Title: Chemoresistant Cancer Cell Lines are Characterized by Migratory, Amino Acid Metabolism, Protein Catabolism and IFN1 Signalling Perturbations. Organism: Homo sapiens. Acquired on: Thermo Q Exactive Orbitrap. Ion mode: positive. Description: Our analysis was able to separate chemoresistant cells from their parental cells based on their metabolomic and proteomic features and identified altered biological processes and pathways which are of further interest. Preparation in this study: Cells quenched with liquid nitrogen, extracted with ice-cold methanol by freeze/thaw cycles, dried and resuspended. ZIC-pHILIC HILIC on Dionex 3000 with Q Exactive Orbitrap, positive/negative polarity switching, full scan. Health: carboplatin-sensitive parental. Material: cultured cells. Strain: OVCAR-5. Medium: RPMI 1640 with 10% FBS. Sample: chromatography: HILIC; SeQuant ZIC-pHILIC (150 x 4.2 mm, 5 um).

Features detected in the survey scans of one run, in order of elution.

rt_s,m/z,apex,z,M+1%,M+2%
971,588.7878,9.8e5,-,-,-
971,368.8714,9.3e5,-,-,-
971,1062.7095,7.2e5,-,-,-
971,710.8140,7.2e5,-,-,-
971,916.7267,6.9e5,-,-,-
971,350.8345,5.8e5,-,-,-
971,920.7702,2.6e6,1,25,-
971,818.8046,1.8e6,-,-,-
971,726.7820,1.6e6,-,-,-
971,997.7546,1.4e6,-,-,-
971,704.8013,1.4e6,-,-,-
971,1028.7522,1.0e6,-,-,-
971,978.7285,9.8e5,-,-,-
971,598.8362,8.9e5,-,-,-
971,1146.6927,8.7e5,-,-,-
971,504.8061,8.2e5,-,-,-
971,788.7876,7.5e5,-,-,-
972,1172.7190,2.1e6,-,-,-
972,642.8001,1.5e6,-,-,-
972,183.9749,1.2e6,-,-,-
972,128.9146,1.1e6,-,-,-
972,226.9300,8.8e5,-,-,-
972,1039.7453,7.8e5,-,-,-
972,681.8350,7.3e5,-,-,-
972,1123.7296,7.1e5,-,-,-
972,474.8359,6.5e5,-,-,-
972,412.8353,5.5e5,-,-,-
973,871.7820,1.5e6,-,-,-
973,128.9391,1.4e6,-,-,-
973,404.7342,6.6e5,-,-,-
974,860.7896,1.7e6,-,-,-
974,1070.7460,8.4e5,-,-,-
974,794.7976,8.4e5,-,-,-
974,730.8231,7.9e5,-,-,-
974,790.3229,7.0e5,-,-,-
974,861.2915,5.7e5,-,-,-
975,734.8205,1.8e6,-,-,-
975,847.7781,8.5e5,-,-,-
975,1196.7139,7.7e5,-,-,-
975,672.7699,7.2e5,-,-,-
975,88.9785,5.5e5,-,-,-
976,164.0740,7.8e5,-,-,-
976,186.9036,5.7e5,-,-,-
976,548.9091,5.7e5,-,-,-
977,372.0107,1.5e6,-,-,-
978,128.9666,1.6e6,-,-,-
978,170.0874,9.3e5,-,-,-
979,128.9436,2.0e6,-,-,-
979,937.7756,7.9e5,-,-,-
979,739.8123,5.5e5,-,-,-
980,128.9942,7.2e5,-,-,-
980,488.8701,6.9e5,-,-,-
980,780.8331,5.6e5,-,-,-
981,464.9168,5.6e5,-,-,-
982,144.9667,1.3e6,-,-,-
982,128.9406,1.2e6,-,-,-
983,563.8928,1.2e6,-,-,-
983,464.3352,9.8e5,-,-,-
983,144.9362,8.8e5,-,-,-
984,144.9610,1.9e6,-,-,-
984,128.9357,1.7e6,-,-,-
984,146.9587,8.7e5,-,-,-
984,146.9646,7.0e5,-,-,-
985,363.2447,9.0e5,-,-,-
987,655.8334,6.9e5,-,-,-
987,464.8346,6.9e5,-,-,-
987,90.0915,5.7e5,-,-,-
989,145.0011,1.8e6,-,-,-
989,128.9917,8.0e5,-,-,-
990,559.8556,6.8e5,-,-,-
990,128.9166,6.1e5,-,-,-
991,431.9347,8.1e5,-,-,-
991,433.9334,7.6e5,-,-,-
995,178.9928,1.5e6,-,-,-
995,306.9392,1.0e6,-,-,-
996,146.9997,7.7e5,-,-,-
997,589.0445,1.8e6,-,-,-
997,240.9671,1.3e6,-,-,-
998,200.9748,1.4e6,-,-,-
998,633.0073,1.2e6,-,-,-
999,146.9707,7.4e5,-,-,-
999,654.9896,6.0e5,-,-,-
1000,611.0253,1.3e6,-,-,-
1000,584.0888,1.2e6,-,-,-
1001,128.9717,7.2e5,-,-,-
1003,145.0289,9.8e5,-,-,-
1003,504.7094,7.3e5,-,-,-
1004,217.9984,8.6e5,-,-,-
1004,144.9578,6.5e5,-,-,-
1005,285.8171,6.5e5,-,-,-
1006,411.7801,2.3e6,-,-,-
1006,145.0038,1.9e6,-,-,-
1006,238.9147,1.2e6,-,-,-
1006,146.9683,1.1e6,-,-,-
1006,281.8203,1.1e6,-,-,-
1007,502.7113,8.3e5,-,-,-
1009,218.1250,1.3e6,-,-,-
1009,146.9707,1.0e6,-,-,-
1010,328.8417,1.8e6,-,-,-
1010,283.8179,1.5e6,-,-,-
1010,196.8843,1.2e6,-,-,-
1011,144.9630,2.0e6,-,-,-
1011,144.9342,8.3e5,-,-,-
1012,144.9703,2.6e6,-,-,-
1012,145.0079,5.6e5,-,-,-
1013,415.7767,2.6e6,-,-,-
1013,145.0255,6.9e5,-,-,-
1013,244.8787,6.9e5,-,-,-
1013,285.7427,5.9e5,-,-,-
1014,146.9964,7.0e5,-,-,-
1016,325.8491,1.7e6,-,-,-
1016,191.0665,7.8e5,-,-,-
1017,427.0953,6.5e5,-,-,-
1018,110.0714,1.4e6,-,-,-
1018,417.7749,8.5e5,-,-,-
1019,146.9611,8.9e5,-,-,-
1020,145.0047,2.0e6,-,-,-
1020,147.0032,9.1e5,-,-,-
1020,146.9707,9.1e5,-,-,-
1021,146.9570,8.0e5,-,-,-
1024,529.9847,8.3e5,-,-,-
1024,274.0146,6.1e5,-,-,-
1024,148.0606,5.7e5,-,-,-
1026,144.9376,1.0e6,-,-,-
1027,157.0802,2.1e6,-,-,-
1027,145.0301,8.3e5,-,-,-
1028,305.0980,2.7e6,-,-,-
1028,194.1175,1.7e6,-,-,-
1028,340.2170,7.7e5,-,-,-
1028,327.0799,7.2e5,-,-,-
1028,209.9148,6.9e5,-,-,-
1032,508.0037,2.7e6,-,-,-
1032,170.0925,2.2e6,-,-,-
1032,146.1653,1.6e6,-,-,-
1032,617.9479,1.3e6,-,-,-
1032,214.1001,7.5e5,-,-,-
1032,484.2766,6.8e5,-,-,-
1033,307.5847,3.0e6,-,-,-
1033,198.0973,2.3e6,-,-,-
1033,184.0735,2.0e6,-,-,-
1033,178.0587,1.3e6,-,-,-
1033,387.2489,9.7e5,-,-,-
1033,706.0832,7.9e5,-,-,-
1034,615.1572,1.2e6,-,-,-
1034,384.1192,7.9e5,-,-,-
1034,617.8221,7.5e5,2,73,-
1034,399.1436,5.6e5,-,-,-
1035,323.0114,1.1e6,-,-,-
1035,676.0717,6.5e5,-,-,-
1035,343.1451,6.1e5,-,-,-
1036,635.1409,1.3e6,1,35,-
1036,674.0724,8.8e5,-,-,-
1037,145.0043,1.7e6,-,-,-
1038,675.0721,1.3e6,-,-,-
1038,677.0692,8.5e5,-,-,-
1038,414.1408,5.9e5,-,-,-
1039,257.1516,7.0e5,-,-,-
1040,245.0826,8.2e5,-,-,-
1041,315.1525,7.5e5,-,-,-
1041,216.0843,5.6e5,-,-,-
1042,696.5374,1.8e6,-,-,-
1042,331.2540,1.4e6,-,-,-
1043,618.1989,1.0e6,-,-,-
1043,104.0707,9.4e5,-,-,-
1043,132.0655,6.4e5,-,-,-
1045,210.8989,1.2e6,-,-,-
1045,100.1122,5.7e5,-,-,-
1045,375.2392,5.5e5,-,-,-
1046,144.9667,1.5e6,-,-,-
1046,323.8506,1.3e6,-,-,-
1046,165.0880,8.0e5,-,-,-
1047,232.1909,5.9e5,-,-,-
1048,144.9614,2.4e6,-,-,-
1048,146.9605,1.0e6,-,-,-
1048,147.0038,7.7e5,-,-,-
1049,145.9794,3.0e6,-,-,-
1049,242.8802,7.2e5,-,-,-
1049,146.9964,7.0e5,-,-,-
1050,308.0915,2.1e6,-,-,-
1050,123.0553,1.1e6,-,-,-
1050,131.9617,6.3e5,-,-,-
1051,144.9365,9.6e5,-,-,-
1052,300.2040,6.4e5,-,-,-
1052,144.9594,1.3e6,-,-,-
1052,100.0758,7.3e5,-,-,-
1055,123.9645,2.7e6,-,-,-
1055,145.0021,2.3e6,-,-,-
1055,276.7278,1.8e6,-,-,-
1055,116.0708,1.2e6,-,-,-
1055,262.9069,6.1e5,-,-,-
1057,144.9728,2.0e6,-,-,-
1057,277.1031,8.4e5,-,-,-
1057,144.9337,7.1e5,-,-,-
1058,618.0738,9.0e5,-,-,-
1058,192.1386,5.8e5,-,-,-
1059,144.9703,2.4e6,-,-,-
1059,144.9979,1.8e6,-,-,-
1059,145.0292,9.6e5,-,-,-
1059,146.9964,8.3e5,-,-,-
1061,617.8221,1.5e6,2,57,-
1061,276.1958,1.2e6,-,-,-
1061,295.1502,7.8e5,-,-,-
1061,229.1813,6.2e5,-,-,-
1062,145.0060,7.6e5,-,-,-
1062,152.5847,6.0e5,-,-,-
1063,195.1060,1.4e6,-,-,-
1063,244.8784,8.0e5,-,-,-
1063,498.4014,6.2e5,-,-,-
1063,285.2412,1.6e6,-,-,-
1063,164.9816,6.6e5,-,-,-
1066,697.5395,8.9e5,-,-,-
1066,277.2295,6.9e5,-,-,-
1067,145.0085,6.2e5,-,-,-
1069,341.7639,1.8e6,-,-,-
1069,144.9634,1.3e6,-,-,-
1069,405.1912,9.6e5,-,-,-
1070,145.0274,9.6e5,-,-,-
1070,391.2841,6.6e5,-,-,-
1071,288.2533,1.0e6,-,-,-
1071,175.1192,9.6e5,-,-,-
1073,455.3496,2.0e6,-,-,-
1073,249.0718,2.0e6,-,-,-
1073,162.9846,1.4e6,-,-,-
1073,227.6771,8.7e5,-,-,-
1073,146.9962,7.5e5,-,-,-
1074,263.0874,1.3e6,-,-,-
1074,180.9041,6.9e5,-,-,-
1075,144.9618,1.6e6,-,-,-
1076,145.0042,2.1e6,-,-,-
1077,121.9581,8.9e5,-,-,-
1077,232.0583,6.7e5,-,-,-
1078,144.9941,3.2e6,-,-,-
1078,106.0865,2.9e6,-,-,-
1078,471.3750,2.6e6,-,-,-
1078,453.8454,1.8e6,-,-,-
1078,144.9276,1.8e6,-,-,-
1078,146.9926,1.3e6,-,-,-
1078,189.1792,8.9e5,-,-,-
1078,149.0233,8.7e5,-,-,-
1079,146.9996,9.2e5,-,-,-
1079,617.8223,8.3e5,-,-,-
1080,349.2646,1.1e6,-,-,-
1080,327.8467,8.1e5,-,-,-
1081,681.5166,1.4e6,-,-,-
1081,933.9456,9.7e5,-,-,-
1083,298.0970,8.3e5,-,-,-
1085,331.7555,7.4e5,-,-,-
1085,94.9297,1.4e6,-,-,-
1085,349.7663,6.6e5,-,-,-
1085,144.9395,6.2e5,-,-,-
1086,166.9803,6.0e5,-,-,-
1087,144.9917,3.0e6,-,-,-
1087,146.9897,1.5e6,-,-,-
1087,188.1158,8.6e5,-,-,-
1088,144.9631,1.7e6,-,-,-
1094,399.1639,5.6e5,-,-,-
1095,272.2333,5.7e5,-,-,-
1096,145.0017,1.8e6,-,-,-
1096,144.9666,1.4e6,-,-,-
1096,144.9590,1.2e6,-,-,-
1096,147.0001,8.1e5,-,-,-
1096,988.6991,6.9e5,-,-,-
1097,706.0813,5.7e5,-,-,-
1097,146.9572,5.6e5,-,-,-
1098,145.0057,1.7e6,-,-,-
1098,147.9776,1.5e6,-,-,-
1098,104.1071,1.1e6,-,-,-
1098,212.8972,1.0e6,-,-,-
1100,144.9359,9.2e5,-,-,-
1106,146.9645,6.4e5,-,-,-
1107,144.9666,1.5e6,-,-,-
1107,145.0289,9.9e5,-,-,-
1107,261.0233,8.1e5,-,-,-
1107,96.9279,2.1e6,-,-,-
1108,144.9631,2.1e6,-,-,-
1108,145.0054,1.2e6,-,-,-
1108,174.8960,9.7e5,-,-,-
1109,146.9962,7.4e5,-,-,-
1110,259.0251,1.6e6,-,-,-
1110,162.8996,1.0e6,-,-,-
1111,617.9474,7.1e5,-,-,-
1115,618.1988,9.6e5,-,-,-
1116,144.9729,2.4e6,-,-,-
1116,146.9707,1.1e6,-,-,-
1117,146.9683,1.1e6,-,-,-
1117,147.0000,8.3e5,-,-,-
1117,96.9279,3.2e6,-,-,-
1117,212.8520,8.3e5,-,-,-
1119,360.8139,7.7e5,-,-,-
1119,618.3236,6.4e5,-,-,-
1120,472.3219,6.5e5,-,-,-
1121,144.9589,1.8e6,-,-,-
1121,706.0823,7.7e5,-,-,-
1121,146.9573,7.6e5,-,-,-
1123,96.9279,3.4e6,-,-,-
1124,268.9460,1.9e6,-,-,-
1124,210.0611,9.9e5,-,-,-
1124,617.9473,6.5e5,-,-,-
1125,306.9020,1.1e6,-,-,-
1125,706.2252,8.7e5,-,-,-
1125,288.0068,7.7e5,-,-,-
1125,352.7523,7.2e5,-,-,-
1127,238.8757,1.3e6,-,-,-
1127,618.0730,1.2e6,-,-,-
1127,146.9612,5.8e5,-,-,-
1128,268.8086,2.8e6,-,-,-
1128,350.7538,1.8e6,-,-,-
1128,144.9635,1.4e6,-,-,-
1128,214.8402,1.3e6,-,-,-
1128,216.8679,1.1e6,-,-,-
1128,171.1492,6.8e5,-,-,-
1128,104.1072,3.4e6,-,-,-
1128,270.8065,8.8e5,-,-,-
1128,706.3693,7.1e5,-,-,-
1128,412.7554,6.9e5,-,-,-
1128,512.7126,6.5e5,-,-,-
1129,718.4699,1.6e6,-,-,-
1130,830.4239,5.6e5,-,-,-
1131,243.9807,9.4e5,-,-,-
1131,617.8232,7.0e5,-,-,-
1134,538.7452,2.3e6,-,-,-
1134,250.8076,5.5e5,-,-,-
1135,638.7009,2.5e6,-,-,-
1135,476.7444,2.3e6,-,-,-
1135,378.7858,2.0e6,-,-,-
1135,234.8399,1.5e6,-,-,-
1135,206.1521,9.4e5,-,-,-
1135,678.6535,7.3e5,-,-,-
1135,372.7519,6.9e5,-,-,-
1136,540.7436,1.2e6,-,-,-
1136,378.2150,1.0e6,-,-,-
1137,438.7884,3.4e6,-,-,-
1137,176.8693,9.6e5,-,-,-
1138,316.7853,1.9e6,-,-,-
1138,298.8135,1.0e6,-,-,-
1138,414.7432,1.4e6,-,-,-
1138,493.3006,8.0e5,-,-,-
1138,146.9707,7.9e5,-,-,-
1138,140.9176,6.7e5,-,-,-
1139,265.1312,3.1e6,1,18,-
1139,340.8293,1.6e6,-,-,-
1139,640.6993,1.4e6,-,-,-
1139,440.7867,1.3e6,-,-,-
1139,370.7534,1.3e6,-,-,-
1139,478.7429,1.2e6,-,-,-
1139,180.8718,1.1e6,-,-,-
1139,676.6557,9.8e5,-,-,-
1139,705.9383,9.0e5,-,-,-
1139,740.6544,8.4e5,-,-,-
1139,838.6107,8.2e5,-,-,-
1139,168.9227,7.0e5,-,-,-
1140,576.7007,8.4e5,-,-,-
1140,145.0051,8.4e5,-,-,-
1141,738.6569,1.1e6,-,-,-
1141,356.2795,7.1e5,-,-,-
1142,278.8295,2.0e6,-,-,-
1142,177.8788,8.7e5,-,-,-
1143,138.9196,3.2e6,-,-,-
1143,144.9665,1.7e6,-,-,-
1145,776.6110,6.1e5,-,-,-
1146,145.0016,1.8e6,-,-,-
1146,144.9609,1.4e6,-,-,-
1146,472.8232,7.7e5,-,-,-
1146,145.0255,6.4e5,-,-,-
1146,146.9576,6.2e5,-,-,-
1147,492.3030,2.1e6,-,-,-
1147,265.1118,1.7e6,1,16,-
1147,840.6087,6.6e5,-,-,-
1148,719.4691,6.7e5,-,-,-
1148,411.1890,2.0e6,1,24,-
1148,106.0865,1.3e6,-,-,-
1148,198.9232,6.5e5,-,-,-
1153,146.9707,9.3e5,-,-,-
1155,617.8228,8.3e5,2,41,-
1155,706.0815,6.1e5,-,-,-
1156,96.9279,3.3e6,-,-,-
1157,145.0043,1.3e6,-,-,-
1157,144.9634,1.2e6,-,-,-
1158,205.1549,1.2e6,-,-,-
1159,132.1214,1.2e6,-,-,-
1160,712.0771,5.5e5,-,-,-
1161,145.0256,7.7e5,-,-,-
1161,212.0876,6.1e5,-,-,-
1162,144.9362,8.6e5,-,-,-
1163,145.0014,2.1e6,-,-,-
1163,144.9585,1.5e6,-,-,-
1163,144.9666,1.3e6,-,-,-
1163,146.9998,9.6e5,-,-,-
1163,146.9561,6.1e5,-,-,-
1163,146.9644,5.8e5,-,-,-
1165,349.2647,1.2e6,-,-,-
1167,114.0915,2.4e6,-,-,-
1167,227.6773,7.2e5,-,-,-
1168,144.9593,1.2e6,-,-,-
1168,120.9823,6.6e5,-,-,-
1168,349.7665,6.5e5,-,-,-
1168,146.9574,5.5e5,-,-,-
1169,260.1970,7.6e5,-,-,-
1171,714.7251,5.9e5,-,-,-
1172,340.2169,6.5e5,-,-,-
